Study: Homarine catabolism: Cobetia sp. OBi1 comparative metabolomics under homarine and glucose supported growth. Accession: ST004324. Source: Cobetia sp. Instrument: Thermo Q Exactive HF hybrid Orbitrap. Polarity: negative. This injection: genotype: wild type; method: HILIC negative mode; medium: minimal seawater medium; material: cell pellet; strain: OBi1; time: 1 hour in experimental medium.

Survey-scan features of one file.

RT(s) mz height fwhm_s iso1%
923 114.933 1.2e5 82 -
923 143.107 8.2e4 146 -
923 300.904 3.2e4 11 -
923 714.250 2.7e4 10 -
924 230.151 1.7e5 21 15
924 94.004 4.1e4 5 -
924 167.057 2.9e4 4 -
924 274.881 2.7e4 30 -
926 579.028 1.8e5 12 16
926 273.884 4.5e4 47 -
927 107.037 3.9e4 33 -
927 199.062 3.2e4 29 -
927 122.071 3.1e4 20 -
927 155.045 2.8e4 48 -
927 132.020 2.7e4 25 -
928 98.966 1.3e5 15 -
928 61.017 3.9e4 11 -
929 289.010 3.4e4 11 -
929 189.088 3.2e4 36 -
930 148.062 3.1e4 13 -
930 196.062 3.1e4 29 -
931 523.169 4.9e4 11 -
931 93.019 3.1e4 11 -
933 61.001 1.4e5 13 -
933 149.054 3.0e4 45 -
934 290.894 4.7e4 18 -
935 157.011 7.7e4 13 -
935 143.915 4.6e4 58 -
935 77.968 3.2e4 12 -
936 117.928 2.5e5 115 -
937 203.123 4.4e4 16 -
940 146.045 1.7e5 5 -
940 98.966 1.3e5 12 -
940 136.891 1.3e5 3 -
940 99.925 1.1e5 124 -
940 216.909 6.5e4 8 -
940 141.066 6.5e4 4 -
940 208.934 3.4e4 11 -
945 220.936 3.6e4 7 -
945 61.005 3.1e4 16 -
946 157.011 7.8e4 11 -
947 224.102 6.1e4 24 -
948 115.039 7.6e4 79 -
949 98.966 2.4e5 14 -
949 146.045 2.1e5 4 -
951 276.932 5.1e4 166 -
952 138.940 2.9e4 11 -
955 171.019 2.7e4 33 -
956 157.011 7.9e4 26 -
956 258.921 6.2e4 126 -
956 212.131 5.8e4 6 -
956 139.975 3.2e4 91 -
956 143.071 3.1e4 46 -
956 135.043 2.8e4 11 -
956 155.046 2.7e4 14 -
956 290.894 2.7e4 16 -
957 93.020 7.7e4 14 -
957 212.017 5.9e4 54 -
957 227.296 4.4e4 17 -
957 80.024 2.9e4 30 -
957 85.003 2.8e4 5 -
957 172.070 2.7e4 13 -
958 68.024 5.7e4 21 -
958 61.009 5.0e4 39 -
958 165.041 3.0e4 44 -
959 66.009 2.1e5 15 -
959 138.066 1.9e5 24 -
959 121.040 1.3e5 14 -
959 84.019 1.3e5 7 -
959 69.008 1.3e5 15 -
959 150.030 6.8e4 18 -
959 119.035 3.9e4 18 -
959 123.030 3.5e4 42 -
959 96.019 3.5e4 26 -
959 134.046 3.3e4 50 -
959 176.046 3.2e4 47 -
959 169.051 3.1e4 9 -
959 99.055 2.9e4 42 -
959 314.888 2.8e4 18 -
960 212.133 5.5e4 19 -
960 177.041 2.8e4 16 -
961 107.024 2.4e5 41 -
961 61.027 3.8e4 35 -
961 243.100 3.6e4 30 -
961 94.040 3.4e4 25 -
961 176.082 3.2e4 89 -
961 117.045 3.2e4 18 -
961 146.097 3.0e4 78 -
961 182.057 2.7e4 7 -
962 132.019 2.8e4 18 -
962 85.040 2.7e4 68 -
964 61.002 1.4e5 9 -
964 73.016 3.0e4 14 -
965 76.987 1.7e5 15 -
965 76.003 1.2e5 34 -
965 120.030 3.3e4 17 -
965 116.071 3.1e4 54 -
966 122.035 2.3e5 8 -
966 198.954 7.4e4 134 -
966 115.050 3.5e4 41 -
966 205.073 2.9e4 13 -
966 162.030 2.7e4 17 -
967 209.009 1.4e5 11 -
967 61.017 5.1e4 16 -
967 135.019 3.5e4 22 -
967 177.041 3.2e4 22 -
967 108.044 2.7e4 40 -
969 165.019 8.9e4 17 -
969 94.994 2.7e4 51 -
970 196.928 3.2e4 42 -
970 155.045 2.8e4 16 -
970 127.039 2.7e4 12 -
971 112.998 2.7e5 93 -
971 134.894 8.2e4 7 -
971 200.057 3.6e4 61 -
971 95.060 3.3e4 45 -
972 98.966 1.3e5 12 -
972 93.020 4.7e4 18 -
972 158.072 4.0e4 34 -
972 199.062 3.0e4 20 -
972 96.044 2.7e4 9 -
973 61.009 5.5e4 11 -
973 290.894 2.8e4 17 -
975 149.035 3.4e4 13 -
975 103.998 2.9e4 40 -
976 212.131 5.3e4 20 -
977 298.914 6.8e4 170 -
977 61.027 4.0e4 28 -
977 196.062 3.6e4 40 -
978 336.899 8.0e4 109 -
978 204.089 3.9e4 44 -
978 300.904 3.0e4 32 -
978 125.023 2.8e4 11 -
978 154.086 2.8e4 10 -
979 61.004 5.6e4 23 -
979 227.298 4.4e4 31 -
979 169.098 2.7e4 11 -
981 100.003 8.5e4 19 -
981 162.078 5.1e4 14 -
981 227.202 3.1e4 42 -
981 149.054 3.0e4 49 -
981 167.057 2.9e4 56 -
981 155.035 2.7e4 11 -
981 188.093 2.7e4 13 -
982 98.966 1.3e5 4 -
982 221.154 3.6e4 114 -
982 176.046 2.7e4 20 -
982 84.044 2.7e4 9 -
984 208.934 4.2e4 6 -
984 61.017 4.1e4 18 -
984 224.906 3.0e4 35 -
985 134.894 1.5e5 4 -
985 107.037 4.5e4 8 -
985 132.867 3.4e4 11 -
985 168.041 2.7e4 10 -
988 110.939 3.0e4 44 -
992 224.930 2.8e4 14 -
995 358.881 4.5e4 164 -
995 95.060 2.8e4 15 -
996 227.301 3.0e4 14 -
997 75.993 3.0e4 11 -
998 98.966 1.6e5 12 -
1000 61.115 1.5e5 24 -
1001 134.894 2.4e5 7 -
1001 146.045 2.0e5 4 -
1001 156.996 3.6e4 52 -
1002 157.011 1.0e5 52 -
1002 93.020 7.1e4 17 -
1003 61.998 9.5e4 10 -
1003 120.031 3.8e4 17 -
1003 128.009 3.7e4 19 -
1006 61.017 5.7e4 33 -
1006 68.024 5.5e4 26 -
1006 61.004 3.4e4 25 -
1006 77.968 2.7e4 35 -
1007 121.051 2.6e5 49 -
1007 107.037 5.9e4 19 -
1007 61.009 4.6e4 12 -
1007 61.027 4.1e4 9 -
1007 199.073 3.0e4 10 -
1008 96.019 4.3e4 19 -
1008 227.298 3.9e4 11 -
1008 188.094 3.0e4 21 -
1008 183.004 3.0e4 7 -
1009 61.036 5.8e4 17 -
1009 212.133 4.9e4 30 -
1010 119.035 3.7e4 28 -
1010 245.170 2.7e4 9 -
1010 73.016 2.7e4 21 -
1012 132.019 4.5e4 32 -
1012 168.041 3.0e4 25 -
1013 90.970 2.6e5 116 -
1013 244.167 2.0e5 22 -
1013 61.001 1.9e5 16 -
1013 212.018 6.0e4 31 -
1013 99.044 3.4e4 91 -
1014 140.046 9.6e4 19 -
1014 135.030 5.4e4 23 -
1014 220.936 3.8e4 22 -
1014 125.071 3.7e4 23 -
1014 196.976 3.4e4 11 -
1015 133.059 8.0e4 13 -
1015 227.296 2.7e4 7 -
1015 125.023 2.7e4 25 -
1016 84.019 9.3e4 29 -
1016 186.933 2.9e4 31 -
1017 143.035 4.8e4 12 -
1017 211.074 4.4e4 18 -
1017 155.036 3.6e4 23 -
1017 172.051 3.5e4 13 -
1017 232.084 3.5e4 14 -
1017 241.085 3.1e4 17 -
1017 226.074 2.9e4 14 -
1017 134.046 2.8e4 36 -
1017 112.051 2.7e4 14 -
1017 158.055 2.7e4 19 -
1018 61.008 4.6e4 66 -
1018 61.027 4.0e4 15 -
1018 143.071 3.2e4 27 -
1019 158.035 4.6e4 6 -
1019 176.057 3.4e4 49 -
1019 164.065 3.4e4 21 -
1020 93.019 3.8e4 7 -
1020 108.032 2.7e4 9 -
1020 178.073 2.7e4 15 -
1022 98.966 1.8e5 7 -
1023 325.185 2.9e4 16 -
1026 127.896 3.9e4 37 -
1028 98.966 1.6e5 7 -
1028 158.934 6.9e4 13 -
1028 75.993 2.8e4 57 -
1029 146.045 1.5e5 10 -
1029 125.899 1.1e5 36 -
1029 61.008 4.0e4 8 -
1029 132.867 3.4e4 13 -
1030 320.896 3.9e4 136 -
1030 185.010 3.2e4 93 -
1030 196.929 2.8e4 24 -
1036 98.966 1.1e5 8 -
1037 61.027 4.4e4 31 -
1037 120.031 4.2e4 7 -
1037 124.059 2.7e4 9 -
1038 100.003 9.6e4 143 -
1038 132.029 3.7e4 37 -
1038 121.059 2.7e4 42 -
1039 107.024 2.5e5 52 -
1039 93.019 6.6e4 7 -
1039 134.894 5.2e4 5 -
1039 224.906 3.8e4 20 -
1039 227.299 3.7e4 60 -
1039 167.057 3.1e4 22 -
1039 114.055 2.7e4 55 -
1040 69.008 1.4e5 23 -
1040 212.131 5.8e4 19 -
1040 109.941 5.8e4 96 -
1040 126.030 5.3e4 33 -
1040 134.046 3.1e4 48 -
1040 203.057 2.8e4 32 -
1041 93.028 3.1e4 16 -
1042 158.943 4.4e4 62 -
1042 148.062 3.4e4 18 -
1043 61.017 5.0e4 11 -
1043 139.014 3.3e4 57 -
1044 135.038 2.9e4 23 -
1045 61.998 9.5e4 31 -
1045 143.071 3.0e4 138 -
1046 108.044 3.7e4 46 -
1046 84.044 3.2e4 46 -
1046 112.051 3.1e4 54 -
1047 98.966 2.6e5 14 -
1047 98.955 2.2e5 4 -
1047 80.916 1.5e5 4 -
1047 78.918 1.1e5 4 -
1047 125.899 1.1e5 9 -
1047 141.066 7.5e4 8 -
1047 208.934 7.2e4 7 -
1047 156.996 2.8e4 21 -
1048 76.987 2.2e5 15 -
1048 250.948 3.4e4 18 -
1048 215.094 2.8e4 29 -
1050 61.036 5.5e4 22 -
1050 61.008 4.4e4 20 -
1050 218.105 2.9e4 16 -
1051 133.051 2.7e5 62 -
1051 198.078 1.1e5 29 -
1051 140.965 8.3e4 112 -
1051 205.073 6.1e4 16 -
1051 93.020 5.2e4 14 -
1051 176.082 5.0e4 35 -
1051 117.020 5.0e4 10 -
1051 200.057 4.8e4 43 -
1051 119.035 4.6e4 28 -
1051 176.057 4.4e4 13 -
1051 211.074 3.9e4 31 -
1051 199.074 3.7e4 42 -
1051 192.077 3.7e4 18 -
1051 229.084 3.4e4 12 -
1051 185.046 3.1e4 18 -
1051 223.073 2.7e4 13 -
1052 214.081 1.5e5 10 -
1052 320.896 4.4e4 25 -
1052 94.994 3.2e4 51 -
1053 155.036 3.6e4 37 -
1054 116.024 1.5e5 30 -
1054 238.892 1.4e5 13 -
1054 94.004 1.1e5 15 -
1054 110.043 1.0e5 54 -
1054 157.011 6.9e4 18 -
1054 92.032 5.9e4 25 -
1054 162.078 4.9e4 26 -
1054 169.051 4.7e4 15 -
1054 168.077 4.4e4 32 -
1054 162.030 4.3e4 21 -
1054 241.085 4.1e4 36 -
1054 243.100 4.1e4 58 -
1054 239.105 3.5e4 62 -
1054 190.062 3.3e4 21 -
1054 217.073 2.9e4 14 -
1054 118.004 2.8e4 7 -
1054 181.073 2.7e4 18 -
1056 157.051 2.7e5 31 12
1056 99.019 2.5e5 81 -
1056 90.009 2.5e5 28 -
1056 66.009 2.5e5 25 -
1056 159.067 2.4e5 28 -
1056 186.078 1.8e5 59 -
1056 65.997 1.8e5 29 -
1056 138.066 1.8e5 63 -
1056 111.019 1.6e5 94 -
1056 140.046 1.2e5 26 -
1056 202.073 1.0e5 123 -
1056 134.071 9.5e4 35 -
1056 138.030 9.2e4 30 -
1056 184.063 8.9e4 10 -
1056 108.039 7.7e4 23 -
1056 104.024 7.4e4 26 -
1056 164.082 5.7e4 41 -
1056 225.089 5.6e4 10 -
1056 174.078 5.4e4 18 -
1056 196.063 5.1e4 26 -
1056 260.874 4.9e4 8 -
1056 177.041 4.3e4 13 -
1056 167.057 3.9e4 12 -
1056 172.051 3.7e4 23 -
1056 156.041 3.6e4 10 -
1056 255.100 3.4e4 57 -
1056 182.057 3.2e4 9 -
1056 207.089 2.7e4 14 -
1057 127.050 1.2e5 12 -
1057 135.019 5.9e4 22 -
1057 80.024 5.0e4 45 -
1057 168.041 3.9e4 24 -
1057 137.071 3.2e4 17 -
1058 334.897 2.7e4 14 -
1060 61.017 4.7e4 20 -
1061 98.966 8.6e4 5 -
1061 224.916 3.8e4 107 -
1061 196.928 2.9e4 12 -
1062 212.134 3.6e4 35 -
1063 199.062 3.1e4 45 -
1064 132.020 4.8e4 8 -
1064 61.027 4.7e4 12 -
1064 188.094 3.5e4 27 -
1064 398.873 3.0e4 27 -
1064 164.065 2.9e4 50 -
1065 98.966 1.1e5 27 -
1065 107.037 5.4e4 11 -
1065 328.878 2.7e4 6 -
1066 133.040 8.8e4 49 -
1066 121.059 3.1e4 27 -
1067 311.169 4.9e4 5 -
1067 294.904 3.9e4 45 -
1067 237.089 3.7e4 52 -
1067 75.993 3.3e4 34 -
1069 109.941 7.4e4 90 -
1069 182.057 3.1e4 11 -
1069 147.056 2.8e4 35 -
1072 300.980 4.0e4 13 -
1075 171.019 3.3e4 36 -
1075 206.163 3.2e4 16 -
1076 61.004 3.4e4 13 -
1076 186.933 3.1e4 61 -
1076 196.936 2.7e4 45 -
1078 99.019 2.4e5 38 -
1078 61.009 4.3e4 8 -
1078 137.071 3.2e4 13 -
1079 227.298 3.3e4 12 -
1082 61.001 2.0e5 12 -
1083 111.936 5.1e4 30 -
1083 290.903 3.7e4 33 -
1085 122.967 1.3e5 188 -
1085 244.084 2.9e4 14 -
1086 212.131 4.2e4 23 -
1087 145.098 7.7e4 20 -
1089 61.998 8.2e4 7 -
1089 184.938 7.6e4 109 -
1089 157.011 7.0e4 29 -
1089 328.879 2.9e4 20 -
1089 99.044 2.7e4 56 -
1090 61.027 4.1e4 25 -
